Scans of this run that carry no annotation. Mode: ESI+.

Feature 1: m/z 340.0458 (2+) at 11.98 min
strong (>30%): 118.0863 58.0654 95.0854 94.7173 57.0338 254.7034 239.2729 105.5550 211.7120 196.6456 75.6645 310.3937 130.8898 61.6116 98.9792 69.0699 148.6392 160.4342 139.4198 109.9270 76.5487 104.7705 77.4711 106.6267 71.0854 117.0420 75.9146 98.1043

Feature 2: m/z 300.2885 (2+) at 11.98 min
strong (>30%): 264.2681
medium (5-30%): 282.2787 95.0855 81.0699 109.1012 69.0699 67.0543 70.0652 83.0855
weak (<5%): 123.1167 97.1012 136.0619 55.0545 107.0855 121.1012 93.0699 252.2687 56.0497 58.0653 135.1167

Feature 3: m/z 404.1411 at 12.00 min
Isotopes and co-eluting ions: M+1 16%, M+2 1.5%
strong (>30%): 136.0618
medium (5-30%): 268.1036
weak (<5%): 129.0182

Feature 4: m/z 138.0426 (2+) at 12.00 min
strong (>30%): 138.0431
weak (<5%): 120.0386 111.0381 95.0432

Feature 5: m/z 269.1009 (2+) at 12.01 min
strong (>30%): 136.0618 137.0651
medium (5-30%): 137.0590
weak (<5%): 57.0338

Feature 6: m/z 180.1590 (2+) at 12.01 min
strong (>30%): 137.1072 91.6235 152.0709 91.6208
medium (5-30%): 151.1355 186.5863 108.9341 87.3930 107.5539 137.0963 166.5610 117.7030 101.6322 90.2759 69.2596 73.4430 69.7717 114.2224 105.5160 71.6803 61.3717 102.7278 56.2832 53.5715 50.2417 53.7041

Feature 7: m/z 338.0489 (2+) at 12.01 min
strong (>30%): 58.0653 183.0844 182.0811 138.1277 71.0371 155.0896 154.0861
medium (5-30%): 132.1018 114.0914 96.9952 225.0844 160.0427 169.1333 112.0756 114.0371 256.2633 177.7059 336.2568 83.0490 54.9011 69.4606 181.3958 172.5833 73.0341 105.3440 70.6099 123.1301 65.2492

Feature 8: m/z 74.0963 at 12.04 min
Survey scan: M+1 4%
strong (>30%): 74.0964
weak (<5%): 74.0600

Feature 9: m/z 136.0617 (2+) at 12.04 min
strong (>30%): 136.0618
weak (<5%): 119.0351 94.0400

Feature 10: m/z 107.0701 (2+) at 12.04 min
strong (>30%): 89.0597
medium (5-30%): 107.0704 91.6233
weak (<5%): 63.0442 91.6209 98.6333 86.8492 109.3644 90.1839 52.2537 68.7311 70.6337 92.0977 85.8678 54.7789 53.3282

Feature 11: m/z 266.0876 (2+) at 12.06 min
strong (>30%): 136.0617
medium (5-30%): 266.0878 192.0515
weak (<5%): 148.0617 248.0773 103.0389

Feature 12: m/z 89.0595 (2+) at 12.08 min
strong (>30%): 89.0597 87.0040
medium (5-30%): 72.0808 72.9371 108.9582
weak (<5%): 72.0444 77.9986 58.0290 74.5917 70.7754 71.0685 63.2394 57.2215 50.0079 51.2283

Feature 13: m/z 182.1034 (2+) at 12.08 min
strong (>30%): 137.0458 139.1230
medium (5-30%): 154.0862 111.0916 96.0807 72.0808 97.0760 58.0653 70.0652
weak (<5%): 124.1120 165.1386 80.0494 142.2211 82.0650 137.1070 159.0061 125.1072 127.6555 191.5872 100.1120 116.3692 135.8338 117.9902 96.1006 117.8519 74.0862 82.1595 91.3525

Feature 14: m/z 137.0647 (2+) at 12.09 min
strong (>30%): 110.0348 119.0352 94.0400

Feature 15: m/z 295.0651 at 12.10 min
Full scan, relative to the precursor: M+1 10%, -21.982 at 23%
strong (>30%): 159.0277
medium (5-30%): 136.0618
weak (<5%): 194.0674 137.0654

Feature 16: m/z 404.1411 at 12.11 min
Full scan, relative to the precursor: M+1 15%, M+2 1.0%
strong (>30%): 136.0618
medium (5-30%): 268.1036
weak (<5%): 129.0182

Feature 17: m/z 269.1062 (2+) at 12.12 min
strong (>30%): 136.0618 137.0651 137.0590
medium (5-30%): 269.1077
weak (<5%): 57.0338 85.0284

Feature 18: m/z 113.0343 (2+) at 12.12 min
strong (>30%): 113.0345
medium (5-30%): 70.0288 96.0079
weak (<5%): 95.0239 95.0604 70.0652 96.0807

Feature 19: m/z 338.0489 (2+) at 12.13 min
strong (>30%): 183.0845 71.0370 91.6224 182.0815 160.0424
medium (5-30%): 229.9060 256.2632 169.1329 142.5774 111.0919 296.3454 155.0901 59.0606 71.5022 127.1228 176.7428 76.5637 242.2833 107.1646 126.2477 108.5551 73.1090 222.3167 221.6893 117.1648 67.3828 51.9971 55.1225

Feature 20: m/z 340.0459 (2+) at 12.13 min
strong (>30%): 118.0863 112.0506 71.0371 58.0654 83.0855 206.8860 206.0836 165.7834 214.8316 195.8211 73.0341 91.6233 261.0744 266.1548 198.6504 160.8802 115.0702 197.6494 72.8682 59.3810 105.6853 62.9829 88.4494 68.9333 169.8160 85.8781 54.1494 51.6300

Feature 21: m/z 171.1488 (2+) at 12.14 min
strong (>30%): 171.1491 89.0709 72.0444 112.0950
medium (5-30%): 111.0917 83.0855 153.0739 147.9451 72.0808 126.1277 55.0545
weak (<5%): 129.9344 70.0652 58.0654 71.0685 114.1275 88.9077 135.0632 115.0865 59.0606 100.1120 68.0495 113.0789 86.0963 99.0916

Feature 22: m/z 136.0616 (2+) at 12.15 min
strong (>30%): 136.0618
weak (<5%): 119.0351

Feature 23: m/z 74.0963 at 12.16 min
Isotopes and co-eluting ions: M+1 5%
strong (>30%): 74.0964
weak (<5%): 74.0600

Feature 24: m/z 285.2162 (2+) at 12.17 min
strong (>30%): 58.0654 140.1434
medium (5-30%): 136.0618 137.0651 110.0964 168.1383 98.0964 82.0651 267.0919 285.2176 112.1120 137.0589
weak (<5%): 81.0699 169.1335 84.0807 71.0492 83.0854 225.1959

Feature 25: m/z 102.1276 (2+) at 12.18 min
strong (>30%): 102.1277
medium (5-30%): 74.0964 57.0702
weak (<5%): 58.0654 72.0808 58.0735 60.0810 74.0600 60.0446

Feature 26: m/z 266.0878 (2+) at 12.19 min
strong (>30%): 136.0618
medium (5-30%): 266.0879 192.0515
weak (<5%): 148.0617 248.0775 103.0389 164.0567

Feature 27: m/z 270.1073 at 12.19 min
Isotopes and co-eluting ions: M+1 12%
strong (>30%): 136.0618 137.0651
medium (5-30%): 138.0684 137.0589 138.0622
weak (<5%): 270.1087

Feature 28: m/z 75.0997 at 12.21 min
strong (>30%): 75.0998
weak (<5%): 74.9309 75.0634

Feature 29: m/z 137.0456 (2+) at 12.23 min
strong (>30%): 137.0458
weak (<5%): 110.0348 119.0352 94.0399

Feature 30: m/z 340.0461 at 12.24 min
strong (>30%): 71.0371 112.0505 114.0663 285.2708 69.0700 161.1670 162.1277 130.8928 122.0713 83.0855 110.0661

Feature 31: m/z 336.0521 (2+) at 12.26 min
strong (>30%): 224.1614 74.0964 168.0993
medium (5-30%): 58.0654 71.0371 218.9949 127.0726 116.3794 111.5070 249.0827 239.1974 309.3640 68.8627 175.6512 111.9244 96.6118 86.6354 58.1799 50.6971 56.3696 63.6054 70.0510 51.0762 62.6242 63.8239 57.5121

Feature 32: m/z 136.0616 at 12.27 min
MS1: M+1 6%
strong (>30%): 136.0618
weak (<5%): 119.0351

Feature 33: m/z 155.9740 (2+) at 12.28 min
strong (>30%): 150.9688 132.9583
medium (5-30%): 111.9844 70.9579 88.9684 129.9950 155.9742 58.0654 173.9848 90.9476 72.9371
weak (<5%): 97.0760 85.0760 72.0808 69.0700 113.9637 168.9791

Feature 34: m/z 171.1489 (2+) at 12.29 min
strong (>30%): 171.1492 89.0709 72.0444 112.0950
medium (5-30%): 111.0917 83.0855 153.0739 72.0808 126.1277 55.0546
weak (<5%): 70.0652 59.0606 58.0654 71.0686 69.0529 68.0495 153.1385 114.1278 113.0791 147.9451 86.0964 129.9346 135.0634

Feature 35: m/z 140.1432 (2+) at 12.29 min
strong (>30%): 58.0654 140.1434
weak (<5%): 116.9719 122.0601

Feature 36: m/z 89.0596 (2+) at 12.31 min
strong (>30%): 89.0597
medium (5-30%): 72.0808 72.0444
weak (<5%): 58.0289 87.0042 72.9371 58.0654 103.2940 108.6647 59.4284 58.4158 94.0896 50.8671 54.0187 59.2476 53.0017

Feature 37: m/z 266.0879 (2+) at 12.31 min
strong (>30%): 136.0618
medium (5-30%): 266.0879 192.0515
weak (<5%): 148.0618 248.0775 103.0389

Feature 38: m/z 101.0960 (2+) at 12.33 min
strong (>30%): 57.0702
medium (5-30%): 55.0545 57.0338 59.0606 53.0025
weak (<5%): 59.0494 60.0447

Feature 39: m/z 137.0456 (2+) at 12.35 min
strong (>30%): 137.0458
weak (<5%): 110.0349 119.0352 94.0400

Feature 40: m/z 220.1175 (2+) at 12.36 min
strong (>30%): 90.0549
medium (5-30%): 202.1074 184.0968 116.0342 124.0757 98.0236 103.0753 72.0444 220.1178 85.0648 142.0863
weak (<5%): 95.0491 59.0494 160.0969 100.0393 57.0702 69.0700 166.0862 113.0597 87.0804 73.0284

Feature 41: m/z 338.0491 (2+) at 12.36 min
strong (>30%): 183.0844 71.0370 182.0814 111.0915
medium (5-30%): 155.0893 136.0620 160.0427 96.9951 246.8495 305.2030 73.0339 88.9117 215.7574 225.3032 240.3437 125.7189 122.7878 117.3714 117.2232 105.8648 50.1373 199.3686 178.9088 86.9183 97.7246 137.0605 166.5101 86.3606

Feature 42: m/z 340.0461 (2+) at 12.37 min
strong (>30%): 112.0504 71.0370 115.0697 114.0662
medium (5-30%): 317.4354 205.9356 332.0997 58.0653 213.9090 73.0341 92.5398 63.6552 164.1330 69.1616 57.0702 89.5807 60.6241 53.4101

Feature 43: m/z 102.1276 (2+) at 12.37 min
strong (>30%): 102.1277
medium (5-30%): 74.0964 57.0702
weak (<5%): 58.0654 60.0810 72.0808 58.0735 60.0446 74.0600

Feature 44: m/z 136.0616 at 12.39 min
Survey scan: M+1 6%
strong (>30%): 136.0618
weak (<5%): 119.0353

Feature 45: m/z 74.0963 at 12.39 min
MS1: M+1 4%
strong (>30%): 74.0964
weak (<5%): 74.0600

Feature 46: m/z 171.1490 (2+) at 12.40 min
strong (>30%): 171.1492 89.0709 72.0444 112.0950
medium (5-30%): 111.0917 83.0855 153.0738 72.0808 55.0545
weak (<5%): 70.0652 147.9450 126.1278 58.0654 71.0685 100.1120 129.9345 59.0606 114.1277

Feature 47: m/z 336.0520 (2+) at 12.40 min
strong (>30%): 74.0964 80.9479
medium (5-30%): 91.6218 71.0370 126.5296 160.0424 132.7135 186.7400 67.9891 57.0702 185.4121 157.9499 99.6012 75.6546 132.6733 78.2491 100.0131 135.7841 105.8980 180.1626 79.1120 101.1846 89.5715 182.2190 67.3997 55.7412 62.4458 70.8503

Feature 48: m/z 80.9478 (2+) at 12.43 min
strong (>30%): 80.9479 79.0542
medium (5-30%): 53.0389 54.0341
weak (<5%): 65.0385 62.3300 58.0499 91.6231 73.4070 98.0753 77.6038 69.0169

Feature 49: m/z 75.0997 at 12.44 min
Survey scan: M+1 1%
strong (>30%): 75.0998
weak (<5%): 74.9309

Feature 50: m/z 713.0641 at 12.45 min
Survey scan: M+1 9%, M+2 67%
strong (>30%): 179.0405 177.0435
medium (5-30%): 181.0374 285.0462 71.0370 287.0441 73.0342 283.0494 338.0487
weak (<5%): 88.0635 289.0415 472.7523 577.2068 691.2478 671.0148 332.6891

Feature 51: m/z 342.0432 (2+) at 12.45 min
strong (>30%): 70.0651 229.1543 86.0964
medium (5-30%): 156.1685 214.4600 316.1328 215.3911 291.3434 95.8525 226.1076 116.0706 192.0444 140.8991 90.9189 79.2447 56.5122 72.8644 63.4541 57.3834 56.1094 54.9087

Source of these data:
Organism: Mus musculus
Acquired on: Thermo Exactive Plus Orbitrap
Time: 9 h
Genotype: wild type
Method: HILIC, positive mode
Treatment: cystine starvation
Material: bone marrow-derived macrophages
Sample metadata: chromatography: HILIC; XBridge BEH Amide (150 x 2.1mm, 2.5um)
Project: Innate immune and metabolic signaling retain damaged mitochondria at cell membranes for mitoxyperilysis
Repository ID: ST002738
